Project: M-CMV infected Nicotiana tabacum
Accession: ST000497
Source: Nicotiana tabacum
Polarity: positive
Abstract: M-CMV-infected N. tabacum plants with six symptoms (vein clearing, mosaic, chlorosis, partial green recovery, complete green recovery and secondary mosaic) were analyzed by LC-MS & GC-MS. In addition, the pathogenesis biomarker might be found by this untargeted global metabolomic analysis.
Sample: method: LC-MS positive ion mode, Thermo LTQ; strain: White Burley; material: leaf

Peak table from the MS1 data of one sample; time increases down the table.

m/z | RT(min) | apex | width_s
925.7 | 5.57 | 1.7e4 | 15
607.5 | 5.57 | 1.3e4 | 2
299.4 | 5.58 | 2.7e4 | 4
664.1 | 5.58 | 1.9e4 | 5
924.7 | 5.58 | 1.8e4 | 10
536.1 | 5.58 | 1.5e4 | 16
949.4 | 5.58 | 1.4e4 | 4
627.2 | 5.58 | 2.4e4 | 3
714.5 | 5.58 | 1.5e4 | 5
421.7 | 5.58 | 1.4e4 | 5
716.3 | 5.59 | 4.7e4 | 5
905.6 | 5.59 | 3.9e4 | 12
719.8 | 5.59 | 3.7e4 | 3
862.5 | 5.59 | 1.9e4 | 4
955.0 | 5.59 | 1.3e4 | 5
343.4 | 5.59 | 1.3e4 | 14
801.8 | 5.60 | 4.6e4 | 3
329.4 | 5.60 | 4.2e4 | 2
289.3 | 5.60 | 2.6e4 | 2
296.0 | 5.60 | 2.3e4 | 2
495.0 | 5.60 | 2.0e4 | 2
856.8 | 5.60 | 1.7e4 | 12
767.3 | 5.60 | 1.4e4 | 6
843.8 | 5.60 | 4.5e4 | 3
272.3 | 5.60 | 3.0e4 | 2
255.3 | 5.60 | 2.0e4 | 3
712.5 | 5.60 | 2.0e4 | 2
859.1 | 5.60 | 1.9e4 | 3
822.5 | 5.60 | 1.4e4 | 5
515.7 | 5.60 | 1.3e4 | 4
842.6 | 5.60 | 1.3e4 | 3
544.6 | 5.61 | 6.1e4 | 2
307.5 | 5.61 | 4.0e4 | 4
337.3 | 5.61 | 4.0e4 | 3
628.0 | 5.61 | 3.8e4 | 3
851.9 | 5.61 | 2.4e4 | 2
226.5 | 5.61 | 2.4e4 | 3
522.6 | 5.61 | 2.3e4 | 2
953.8 | 5.61 | 2.1e4 | 3
883.0 | 5.61 | 2.0e4 | 4
473.2 | 5.61 | 2.0e4 | 3
900.8 | 5.61 | 1.8e4 | 20
315.3 | 5.61 | 1.7e4 | 5
793.4 | 5.61 | 1.7e4 | 5
841.2 | 5.61 | 1.5e4 | 4
327.2 | 5.62 | 6.9e4 | 2
866.8 | 5.62 | 6.2e4 | 2
351.4 | 5.62 | 5.4e4 | 2
863.8 | 5.62 | 4.9e4 | 2
961.4 | 5.62 | 4.8e4 | 2
907.0 | 5.62 | 4.5e4 | 5
904.0 | 5.62 | 4.3e4 | 12
725.8 | 5.62 | 3.8e4 | 2
789.8 | 5.62 | 3.7e4 | 4
855.1 | 5.62 | 3.6e4 | 3
849.9 | 5.62 | 3.4e4 | 3
854.1 | 5.62 | 3.3e4 | 3
366.5 | 5.62 | 3.3e4 | 1
335.2 | 5.62 | 2.9e4 | 2
766.5 | 5.62 | 2.8e4 | 3
789.0 | 5.62 | 2.8e4 | 4
313.4 | 5.62 | 2.5e4 | 5
808.7 | 5.62 | 2.5e4 | 2
809.7 | 5.62 | 2.4e4 | 4
122.1 | 5.62 | 2.3e4 | 4
771.7 | 5.62 | 2.2e4 | 3
429.6 | 5.62 | 2.2e4 | 3
291.1 | 5.62 | 2.1e4 | 2
824.1 | 5.62 | 2.1e4 | 3
738.7 | 5.62 | 2.1e4 | 4
468.6 | 5.62 | 2.0e4 | 4
369.2 | 5.62 | 1.9e4 | 2
556.6 | 5.62 | 1.8e4 | 2
693.7 | 5.62 | 1.7e4 | 3
137.0 | 5.62 | 1.6e4 | 3
938.8 | 5.62 | 1.5e4 | 4
463.4 | 5.62 | 1.4e4 | 3
899.8 | 5.62 | 1.4e4 | 3
857.9 | 5.62 | 1.3e4 | 6
512.6 | 5.62 | 1.3e4 | 4
758.2 | 5.63 | 7.1e4 | 5
991.7 | 5.63 | 3.9e4 | 4
297.3 | 5.63 | 3.4e4 | 3
385.5 | 5.63 | 2.7e4 | 3
865.9 | 5.63 | 2.7e4 | 2
763.6 | 5.63 | 2.4e4 | 3
519.6 | 5.63 | 2.4e4 | 3
798.6 | 5.63 | 2.3e4 | 3
497.6 | 5.63 | 2.0e4 | 3
830.9 | 5.63 | 2.0e4 | 2
715.7 | 5.63 | 1.9e4 | 9
828.0 | 5.63 | 1.6e4 | 4
936.7 | 5.63 | 1.4e4 | 10
987.7 | 5.63 | 1.3e4 | 3
292.2 | 5.63 | 5.7e4 | 2
336.3 | 5.63 | 4.7e4 | 2
380.3 | 5.63 | 3.6e4 | 2
345.6 | 5.63 | 2.4e4 | 3
902.9 | 5.63 | 2.3e4 | 3
341.5 | 5.63 | 2.3e4 | 3
476.6 | 5.63 | 1.6e4 | 2
825.8 | 5.63 | 1.6e4 | 6
828.7 | 5.63 | 1.4e4 | 9
643.6 | 5.63 | 1.3e4 | 11
330.3 | 5.64 | 2.5e4 | 4
761.3 | 5.64 | 2.1e4 | 2
926.7 | 5.64 | 1.9e4 | 7
882.6 | 5.64 | 1.8e4 | 6
346.3 | 5.65 | 4.3e4 | 5
731.7 | 5.65 | 3.3e4 | 2
394.3 | 5.65 | 2.7e4 | 2
355.5 | 5.65 | 1.6e4 | 4
990.7 | 5.65 | 1.5e4 | 6
449.6 | 5.65 | 5.8e4 | 2
270.5 | 5.65 | 5.4e4 | 2
210.2 | 5.65 | 3.2e4 | 41
371.5 | 5.65 | 2.8e4 | 5
331.2 | 5.65 | 1.9e4 | 3
738.0 | 5.65 | 1.3e4 | 3
443.6 | 5.66 | 5.0e4 | 3
427.4 | 5.66 | 3.3e4 | 2
743.8 | 5.66 | 2.3e4 | 3
744.7 | 5.66 | 2.1e4 | 2
933.9 | 5.66 | 2.1e4 | 5
959.8 | 5.66 | 1.3e4 | 3
272.3 | 5.67 | 3.8e4 | 2
928.8 | 5.67 | 1.4e4 | 5
892.2 | 5.67 | 1.3e4 | 4
271.4 | 5.68 | 5.6e4 | 6
903.5 | 5.68 | 2.4e4 | 4
906.4 | 5.68 | 2.3e4 | 7
758.4 | 5.68 | 2.0e4 | 3
669.7 | 5.68 | 1.5e4 | 3
844.1 | 5.68 | 1.5e4 | 4
807.8 | 5.68 | 3.5e4 | 4
882.2 | 5.68 | 2.8e4 | 7
417.4 | 5.68 | 2.4e4 | 2
418.5 | 5.68 | 1.3e4 | 4
784.7 | 5.69 | 6.6e4 | 6
349.4 | 5.70 | 2.8e4 | 3
295.7 | 5.70 | 2.7e4 | 3
924.6 | 5.70 | 1.9e4 | 6
800.8 | 5.70 | 1.8e4 | 9
664.5 | 5.70 | 1.7e4 | 10
930.7 | 5.70 | 1.5e4 | 6
934.9 | 5.70 | 1.3e4 | 7
785.7 | 5.70 | 7.2e4 | 3
300.4 | 5.70 | 4.4e4 | 3
322.5 | 5.70 | 2.9e4 | 2
854.7 | 5.70 | 2.3e4 | 9
381.4 | 5.70 | 1.8e4 | 2
584.5 | 5.70 | 1.5e4 | 4
179.3 | 5.70 | 1.4e4 | 3
881.2 | 5.71 | 5.5e4 | 8
806.7 | 5.71 | 5.4e4 | 4
904.3 | 5.71 | 4.6e4 | 9
766.3 | 5.71 | 3.3e4 | 3
600.7 | 5.71 | 2.3e4 | 3
920.5 | 5.71 | 1.4e4 | 9
878.8 | 5.72 | 2.7e4 | 2
917.9 | 5.72 | 1.7e4 | 10
667.6 | 5.72 | 1.6e4 | 8
857.8 | 5.72 | 1.4e4 | 19
599.0 | 5.72 | 1.3e4 | 4
607.6 | 5.72 | 1.3e4 | 3
289.3 | 5.73 | 6.9e4 | 3
278.5 | 5.73 | 5.7e4 | 3
311.3 | 5.73 | 5.1e4 | 2
824.6 | 5.73 | 3.5e4 | 4
825.7 | 5.73 | 3.3e4 | 3
290.3 | 5.73 | 2.8e4 | 2
317.2 | 5.73 | 2.4e4 | 2
821.6 | 5.73 | 1.7e4 | 3
823.3 | 5.73 | 1.6e4 | 6
686.3 | 5.73 | 6.4e4 | 4
702.5 | 5.73 | 6.1e4 | 23
881.5 | 5.73 | 4.6e4 | 7
567.9 | 5.73 | 3.4e4 | 3
951.8 | 5.73 | 3.1e4 | 4
357.4 | 5.73 | 3.0e4 | 2
569.2 | 5.73 | 2.1e4 | 3
769.8 | 5.73 | 1.8e4 | 4
334.2 | 5.73 | 1.5e4 | 2
756.5 | 5.73 | 1.4e4 | 3
449.2 | 5.73 | 1.4e4 | 3
358.4 | 5.73 | 1.3e4 | 3
832.1 | 5.74 | 7.4e4 | 5
827.7 | 5.74 | 5.1e4 | 3
910.7 | 5.74 | 4.1e4 | 9
885.0 | 5.74 | 3.8e4 | 2
668.4 | 5.74 | 3.2e4 | 5
822.7 | 5.74 | 3.2e4 | 6
766.0 | 5.74 | 3.2e4 | 7
853.9 | 5.74 | 2.8e4 | 4
878.0 | 5.74 | 2.5e4 | 10
767.3 | 5.74 | 2.0e4 | 7
899.9 | 5.74 | 1.6e4 | 2
294.6 | 5.74 | 1.5e4 | 4
839.9 | 5.74 | 1.3e4 | 5
975.8 | 5.75 | 6.7e4 | 3
783.8 | 5.75 | 6.4e4 | 2
888.7 | 5.75 | 5.9e4 | 15
834.3 | 5.75 | 5.4e4 | 4
835.3 | 5.75 | 5.0e4 | 3
905.4 | 5.75 | 3.5e4 | 7
970.5 | 5.75 | 2.8e4 | 2
852.4 | 5.75 | 2.6e4 | 12
448.2 | 5.75 | 2.1e4 | 3
992.0 | 5.75 | 1.9e4 | 3
611.6 | 5.75 | 1.8e4 | 11
617.8 | 5.75 | 1.6e4 | 8
211.2 | 5.75 | 1.6e4 | 2
984.6 | 5.75 | 1.5e4 | 2
764.6 | 5.75 | 1.4e4 | 3
612.5 | 5.76 | 4.2e4 | 6
883.7 | 5.76 | 1.7e4 | 11
638.4 | 5.76 | 1.6e4 | 4
818.7 | 5.76 | 1.5e4 | 7
914.9 | 5.76 | 1.4e4 | 10
633.8 | 5.76 | 4.2e4 | 3
946.7 | 5.76 | 3.4e4 | 4
613.6 | 5.76 | 2.9e4 | 8
299.4 | 5.76 | 2.8e4 | 2
882.4 | 5.76 | 2.6e4 | 3
690.7 | 5.76 | 1.7e4 | 2
696.0 | 5.76 | 1.7e4 | 5
190.2 | 5.76 | 1.5e4 | 10
708.7 | 5.76 | 1.5e4 | 3
756.8 | 5.76 | 1.3e4 | 5
705.8 | 5.77 | 4.0e4 | 21
750.7 | 5.77 | 2.6e4 | 2
629.8 | 5.77 | 2.4e4 | 3
946.0 | 5.77 | 2.4e4 | 4
743.8 | 5.77 | 1.6e4 | 2
771.7 | 5.78 | 6.8e4 | 3
699.2 | 5.78 | 6.7e4 | 3
896.7 | 5.78 | 2.5e4 | 18
965.1 | 5.78 | 2.2e4 | 4
853.4 | 5.78 | 2.2e4 | 8
614.5 | 5.78 | 2.2e4 | 7
287.2 | 5.78 | 2.1e4 | 9
817.8 | 5.78 | 1.8e4 | 3
959.8 | 5.78 | 1.4e4 | 4
972.6 | 5.78 | 1.4e4 | 3
645.4 | 5.78 | 1.3e4 | 6
481.6 | 5.78 | 1.3e4 | 3
923.0 | 5.78 | 1.3e4 | 3
783.8 | 5.78 | 4.8e4 | 2
792.5 | 5.78 | 2.6e4 | 6
399.5 | 5.78 | 1.5e4 | 5
601.6 | 5.79 | 7.4e4 | 3
882.0 | 5.79 | 2.8e4 | 6
929.8 | 5.79 | 2.7e4 | 10
821.9 | 5.79 | 2.6e4 | 10
400.3 | 5.79 | 2.0e4 | 3
912.8 | 5.79 | 1.7e4 | 2
270.3 | 5.79 | 1.5e4 | 3
918.5 | 5.79 | 1.4e4 | 7
370.4 | 5.79 | 1.3e4 | 5
827.7 | 5.80 | 6.7e4 | 2
973.8 | 5.80 | 4.8e4 | 2
906.0 | 5.80 | 2.8e4 | 3
295.2 | 5.80 | 2.7e4 | 7
615.5 | 5.80 | 1.4e4 | 9
749.8 | 5.80 | 1.4e4 | 4
968.4 | 5.80 | 1.4e4 | 3
884.8 | 5.80 | 1.3e4 | 7
979.8 | 5.81 | 3.5e4 | 5
228.3 | 5.81 | 2.6e4 | 2
669.4 | 5.81 | 2.1e4 | 6
610.5 | 5.81 | 2.0e4 | 8
837.7 | 5.81 | 1.6e4 | 7
379.4 | 5.81 | 2.9e4 | 4
609.7 | 5.81 | 2.5e4 | 3
584.8 | 5.81 | 2.4e4 | 4
684.8 | 5.81 | 1.5e4 | 3
878.7 | 5.81 | 1.5e4 | 6
656.7 | 5.81 | 1.4e4 | 7
939.7 | 5.82 | 1.6e4 | 7
830.8 | 5.82 | 1.5e4 | 9
516.5 | 5.82 | 1.5e4 | 5
614.1 | 5.82 | 1.5e4 | 4
983.8 | 5.82 | 1.3e4 | 5
774.5 | 5.83 | 3.7e4 | 6
374.3 | 5.83 | 3.2e4 | 4
826.6 | 5.83 | 2.7e4 | 10
585.6 | 5.83 | 2.3e4 | 3
882.9 | 5.83 | 2.1e4 | 2
524.7 | 5.83 | 1.9e4 | 2
845.6 | 5.83 | 1.8e4 | 11
906.8 | 5.83 | 1.7e4 | 6
816.6 | 5.83 | 1.6e4 | 3
179.4 | 5.83 | 1.6e4 | 5
742.5 | 5.83 | 1.4e4 | 4
854.0 | 5.84 | 3.0e4 | 8
867.0 | 5.84 | 1.9e4 | 4
863.4 | 5.84 | 1.8e4 | 14
756.1 | 5.84 | 1.7e4 | 4
567.6 | 5.84 | 1.7e4 | 2
586.5 | 5.84 | 1.6e4 | 4
452.5 | 5.84 | 1.5e4 | 1
846.4 | 5.84 | 1.7e4 | 7
951.5 | 5.84 | 1.6e4 | 3
977.8 | 5.84 | 1.4e4 | 5
935.9 | 5.85 | 2.3e4 | 6
664.3 | 5.85 | 2.2e4 | 4
829.8 | 5.85 | 2.2e4 | 6
320.3 | 5.85 | 1.3e4 | 4
907.8 | 5.86 | 5.2e4 | 15
228.3 | 5.86 | 3.1e4 | 2
782.0 | 5.86 | 3.0e4 | 5
408.2 | 5.86 | 2.8e4 | 3
244.1 | 5.86 | 1.8e4 | 5
808.0 | 5.87 | 5.7e4 | 4
360.3 | 5.87 | 4.8e4 | 4
770.5 | 5.87 | 4.4e4 | 4
901.8 | 5.87 | 2.9e4 | 21
937.6 | 5.87 | 2.7e4 | 4
295.8 | 5.87 | 2.7e4 | 5
440.3 | 5.87 | 2.4e4 | 1
925.7 | 5.87 | 2.3e4 | 5
666.5 | 5.87 | 2.0e4 | 2
365.4 | 5.87 | 1.8e4 | 4
388.3 | 5.87 | 1.4e4 | 2
518.4 | 5.87 | 2.4e4 | 3
122.2 | 5.87 | 2.4e4 | 8
789.9 | 5.87 | 2.3e4 | 3
523.5 | 5.87 | 2.2e4 | 2
923.8 | 5.87 | 2.1e4 | 4
810.5 | 5.87 | 1.8e4 | 4
621.7 | 5.87 | 1.5e4 | 6
740.6 | 5.87 | 1.3e4 | 4
764.8 | 5.87 | 1.3e4 | 7
936.5 | 5.89 | 5.0e4 | 4
367.4 | 5.89 | 2.3e4 | 2
952.9 | 5.89 | 1.8e4 | 4
932.8 | 5.89 | 1.4e4 | 17
166.1 | 5.89 | 1.4e4 | 8
916.9 | 5.89 | 1.3e4 | 3
904.7 | 5.89 | 3.5e4 | 6
300.2 | 5.89 | 3.0e4 | 2
641.8 | 5.89 | 2.9e4 | 2
669.1 | 5.89 | 2.8e4 | 7
642.9 | 5.89 | 2.0e4 | 2
793.8 | 5.89 | 1.8e4 | 4
922.4 | 5.89 | 1.5e4 | 4
839.9 | 5.89 | 1.3e4 | 9
906.7 | 5.90 | 2.4e4 | 3
870.7 | 5.90 | 2.1e4 | 6
923.3 | 5.90 | 1.7e4 | 4
774.0 | 5.90 | 1.4e4 | 2
800.5 | 5.91 | 2.0e4 | 7
645.8 | 5.91 | 1.4e4 | 6
924.7 | 5.92 | 2.5e4 | 8
780.3 | 5.92 | 2.3e4 | 3
931.8 | 5.92 | 2.0e4 | 10
549.6 | 5.92 | 1.8e4 | 2
919.9 | 5.92 | 1.4e4 | 6
544.4 | 5.92 | 1.4e4 | 3
823.8 | 5.92 | 1.3e4 | 6
550.9 | 5.92 | 5.5e4 | 2
653.6 | 5.92 | 4.3e4 | 2
598.9 | 5.92 | 3.5e4 | 4
674.5 | 5.92 | 2.6e4 | 4
878.1 | 5.92 | 2.1e4 | 6
863.1 | 5.92 | 1.5e4 | 3
581.4 | 5.92 | 1.4e4 | 2
159.0 | 5.93 | 5.1e4 | 14
638.3 | 5.93 | 5.0e4 | 5
924.4 | 5.93 | 2.2e4 | 3
712.0 | 5.93 | 1.8e4 | 3
685.0 | 5.93 | 1.5e4 | 3
768.3 | 5.93 | 1.3e4 | 19
227.0 | 5.94 | 3.0e4 | 8
643.7 | 5.94 | 2.3e4 | 10
879.0 | 5.94 | 2.2e4 | 5
689.9 | 5.94 | 1.7e4 | 2
162.1 | 5.94 | 1.3e4 | 4
905.0 | 5.95 | 2.5e4 | 5
311.3 | 5.95 | 1.7e4 | 3
869.7 | 5.95 | 1.6e4 | 11
921.0 | 5.95 | 1.5e4 | 4
890.0 | 5.95 | 1.4e4 | 5
837.9 | 5.95 | 1.4e4 | 13
786.8 | 5.95 | 4.2e4 | 8
685.7 | 5.95 | 3.9e4 | 5
668.5 | 5.95 | 3.1e4 | 8
815.8 | 5.95 | 2.9e4 | 6
679.5 | 5.95 | 2.3e4 | 5
976.8 | 5.95 | 2.2e4 | 4
623.6 | 5.95 | 2.2e4 | 3
296.0 | 5.95 | 2.1e4 | 5
645.6 | 5.95 | 2.0e4 | 4
209.2 | 5.95 | 2.0e4 | 10
930.8 | 5.95 | 1.7e4 | 11
899.8 | 5.95 | 1.7e4 | 8
825.6 | 5.95 | 1.6e4 | 4
312.2 | 5.95 | 1.5e4 | 3
963.4 | 5.95 | 1.5e4 | 4
808.8 | 5.96 | 6.3e4 | 2
